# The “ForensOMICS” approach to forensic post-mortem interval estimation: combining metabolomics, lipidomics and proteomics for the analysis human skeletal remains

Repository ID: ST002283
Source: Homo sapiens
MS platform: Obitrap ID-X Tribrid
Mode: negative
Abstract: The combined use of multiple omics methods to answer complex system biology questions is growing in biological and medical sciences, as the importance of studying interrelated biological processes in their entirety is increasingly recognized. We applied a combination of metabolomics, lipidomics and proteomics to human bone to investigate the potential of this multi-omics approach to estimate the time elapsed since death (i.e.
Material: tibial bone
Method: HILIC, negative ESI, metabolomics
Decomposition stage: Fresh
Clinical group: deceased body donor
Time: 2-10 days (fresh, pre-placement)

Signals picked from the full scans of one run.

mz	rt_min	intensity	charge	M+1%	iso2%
753.586	7.24	3.9e4	-	-	-
797.398	7.24	3.3e4	-	-	-
748.527	7.24	3.3e4	-	-	-
451.309	7.24	1.5e5	-	-	-
772.374	7.24	1.1e5	1	64	39
491.400	7.24	5.6e4	-	-	-
576.861	7.24	5.3e4	-	-	-
877.550	7.24	4.7e4	-	-	-
525.370	7.24	3.8e4	-	-	-
583.213	7.24	3.3e4	-	-	-
767.528	7.24	3.3e4	-	-	-
607.503	7.25	6.7e4	-	-	-
837.605	7.25	4.1e4	-	-	-
588.895	7.25	3.9e4	-	-	-
781.545	7.25	3.5e4	-	-	-
789.585	7.26	1.1e5	-	-	-
636.479	7.26	1.0e5	1	42	-
862.607	7.26	5.5e4	-	-	-
971.678	7.26	3.9e4	-	-	-
844.413	7.26	3.7e4	-	-	-
762.519	7.26	3.5e4	-	-	-
1020.698	7.26	3.2e4	-	-	-
490.397	7.27	1.4e5	-	-	-
520.908	7.27	6.1e4	-	-	-
720.408	7.27	4.3e4	-	-	-
1139.898	7.27	4.2e4	1	49	-
755.351	7.27	4.2e4	-	-	-
1075.673	7.27	3.3e4	-	-	-
683.544	7.28	1.4e5	1	45	-
875.618	7.28	1.0e5	1	62	-
1029.681	7.28	6.6e4	-	-	-
644.849	7.28	6.1e4	-	-	-
605.334	7.28	4.9e4	-	-	-
466.301	7.28	4.9e4	-	-	-
650.866	7.28	3.8e4	2	57	-
374.905	7.28	3.4e4	-	-	-
495.360	7.28	3.3e4	-	-	-
777.586	7.29	1.6e5	1	55	-
615.493	7.29	1.0e5	1	44	-
730.327	7.29	6.1e4	-	-	-
666.490	7.29	5.6e4	-	-	-
552.497	7.29	4.9e4	-	-	-
368.888	7.29	4.0e4	-	-	-
1027.697	7.29	3.2e4	-	-	-
671.500	7.29	3.2e4	-	-	-
977.683	7.30	1.0e5	-	-	-
712.480	7.30	8.5e4	1	56	-
741.549	7.30	5.4e4	-	-	-
1057.707	7.30	3.7e4	-	-	-
412.121	7.30	3.5e4	-	-	-
377.243	7.30	3.4e4	-	-	-
763.598	7.31	1.2e5	1	46	-
863.618	7.31	5.8e4	-	-	-
1066.780	7.32	9.0e4	-	-	-
1014.729	7.32	4.0e4	-	-	-
788.578	7.33	1.5e5	-	-	-
809.611	7.33	1.3e5	1	77	26
901.635	7.33	7.7e4	-	-	-
439.282	7.33	7.4e4	-	-	-
887.660	7.33	6.2e4	1	70	-
787.531	7.33	6.1e4	-	-	-
1027.757	7.33	5.8e4	1	88	-
521.492	7.33	4.6e4	-	-	-
783.557	7.33	4.3e4	-	-	-
1056.700	7.33	4.2e4	-	-	-
1023.767	7.34	1.1e5	1	70	-
915.690	7.34	7.3e4	1	76	-
803.601	7.35	1.4e5	-	-	-
891.652	7.35	1.1e5	1	59	-
726.384	7.35	9.6e4	1	42	-
932.688	7.35	4.5e4	-	-	-
852.662	7.35	4.3e4	-	-	-
683.311	7.35	4.2e4	-	-	-
1032.739	7.35	3.7e4	-	-	-
934.649	7.36	9.2e4	-	-	-
1055.697	7.36	7.0e4	-	-	-
563.429	7.36	5.9e4	-	-	-
839.620	7.36	3.6e4	-	-	-
784.559	7.36	3.6e4	-	-	-
777.547	7.37	8.0e4	-	-	-
594.508	7.37	6.8e4	1	53	-
976.501	7.37	6.2e4	-	-	-
836.515	7.37	5.0e4	-	-	-
814.594	7.38	5.9e4	1	39	-
698.512	7.38	4.5e4	-	-	-
909.518	7.38	4.4e4	-	-	-
955.605	7.38	4.4e4	1	55	-
769.533	7.38	4.1e4	-	-	-
491.315	7.38	3.9e4	-	-	-
914.531	7.39	1.5e5	1	49	-
790.549	7.39	5.7e4	-	-	-
830.522	7.39	3.4e4	-	-	-
637.322	7.39	3.3e4	-	-	-
982.518	7.40	5.5e4	-	-	-
770.528	7.40	3.6e4	-	-	-
768.529	7.41	9.5e4	-	-	-
768.569	7.41	9.2e4	-	-	-
775.530	7.41	8.2e4	-	-	-
908.514	7.41	8.0e4	-	-	-
857.647	7.41	6.0e4	1	68	-
755.530	7.41	4.6e4	-	-	-
1051.720	7.41	3.9e4	-	-	-
1044.489	7.41	3.3e4	-	-	-
913.634	7.42	1.2e5	1	58	-
1011.763	7.42	8.9e4	-	-	-
519.388	7.42	6.6e4	-	-	-
914.681	7.42	4.2e4	-	-	-
1182.936	7.42	4.1e4	-	-	-
925.677	7.42	3.9e4	-	-	-
986.742	7.42	3.3e4	-	-	-
709.360	7.42	3.2e4	-	-	-
837.642	7.43	1.0e5	-	-	-
827.559	7.43	6.8e4	-	-	-
1067.849	7.43	4.8e4	-	-	-
765.570	7.44	1.7e5	-	-	-
815.563	7.44	9.3e4	1	60	-
901.539	7.44	3.8e4	-	-	-
883.549	7.44	3.2e4	-	-	-
905.551	7.45	1.3e5	1	48	21
715.569	7.45	1.1e5	1	52	-
973.538	7.45	7.0e4	1	64	-
833.552	7.45	6.4e4	1	47	-
477.342	7.45	4.0e4	-	-	-
495.360	7.45	3.5e4	-	-	-
1035.722	7.45	3.5e4	-	-	-
1012.768	7.46	4.8e4	-	-	-
750.585	7.46	4.1e4	-	-	-
934.529	7.46	1.4e5	1	45	-
859.662	7.46	8.6e4	1	83	-
979.555	7.46	8.0e4	1	57	-
1008.533	7.46	7.2e4	1	56	-
766.571	7.46	6.9e4	-	-	-
862.530	7.46	6.1e4	1	61	54
848.660	7.46	6.1e4	-	-	-
856.536	7.46	5.9e4	1	74	-
838.646	7.46	5.7e4	-	-	-
1041.525	7.46	4.1e4	-	-	-
1076.520	7.46	3.2e4	-	-	-
794.544	7.47	1.4e5	1	57	48
863.657	7.47	1.3e5	1	55	-
1002.516	7.47	8.8e4	1	48	-
942.711	7.47	6.4e4	-	-	-
439.352	7.47	4.4e4	-	-	-
821.568	7.47	4.3e4	-	-	-
767.527	7.47	4.3e4	-	-	-
687.430	7.47	4.1e4	-	-	-
745.560	7.47	3.9e4	-	-	-
922.576	7.47	3.5e4	-	-	-
931.643	7.47	3.5e4	-	-	-
952.702	7.48	8.6e4	-	-	-
727.533	7.48	4.1e4	-	-	-
488.322	7.48	3.4e4	-	-	-
1016.741	7.48	3.2e4	-	-	-
1003.741	7.49	1.1e5	1	59	-
531.371	7.49	5.8e4	-	-	-
535.384	7.49	5.0e4	-	-	-
986.694	7.49	3.8e4	-	-	-
1022.712	7.49	3.5e4	-	-	-
913.682	7.50	8.7e4	-	-	-
847.589	7.50	5.1e4	1	59	-
775.486	7.50	4.6e4	-	-	-
713.413	7.50	3.8e4	-	-	-
864.621	7.50	3.6e4	-	-	-
1017.678	7.50	3.4e4	-	-	-
917.705	7.51	1.7e5	1	61	-
1049.783	7.51	1.3e5	1	71	-
951.699	7.51	1.3e5	-	-	-
890.639	7.51	9.7e4	-	-	-
978.727	7.51	8.1e4	-	-	-
871.662	7.51	7.7e4	1	81	-
509.375	7.51	4.8e4	-	-	-
395.264	7.51	3.9e4	-	-	-
676.391	7.51	3.4e4	-	-	-
943.721	7.52	1.4e5	1	78	-
520.407	7.52	1.0e5	-	-	-
958.724	7.52	6.4e4	-	-	-
777.545	7.53	1.7e5	-	-	-
799.607	7.53	6.7e4	1	50	-
517.298	7.53	4.8e4	-	-	-
559.305	7.53	3.9e4	-	-	-
930.708	7.53	3.8e4	-	-	-
835.591	7.54	1.4e5	-	-	-
889.636	7.54	1.1e5	-	-	-
795.632	7.54	1.1e5	1	57	-
743.521	7.54	6.1e4	-	-	-
1034.793	7.54	4.3e4	-	-	-
870.600	7.54	4.1e4	-	-	-
484.328	7.54	3.3e4	-	-	-
895.610	7.55	6.0e4	1	62	-
837.501	7.55	4.4e4	-	-	-
845.533	7.55	4.4e4	-	-	-
466.301	7.55	3.7e4	-	-	-
944.685	7.56	7.7e4	-	-	-
843.518	7.56	7.3e4	1	43	-
919.600	7.56	4.7e4	1	53	-
776.957	7.56	4.5e4	2	123	-
810.612	7.56	4.1e4	-	-	-
370.159	7.56	3.8e4	-	-	-
960.675	7.56	3.5e4	-	-	-
905.488	7.56	3.3e4	-	-	-
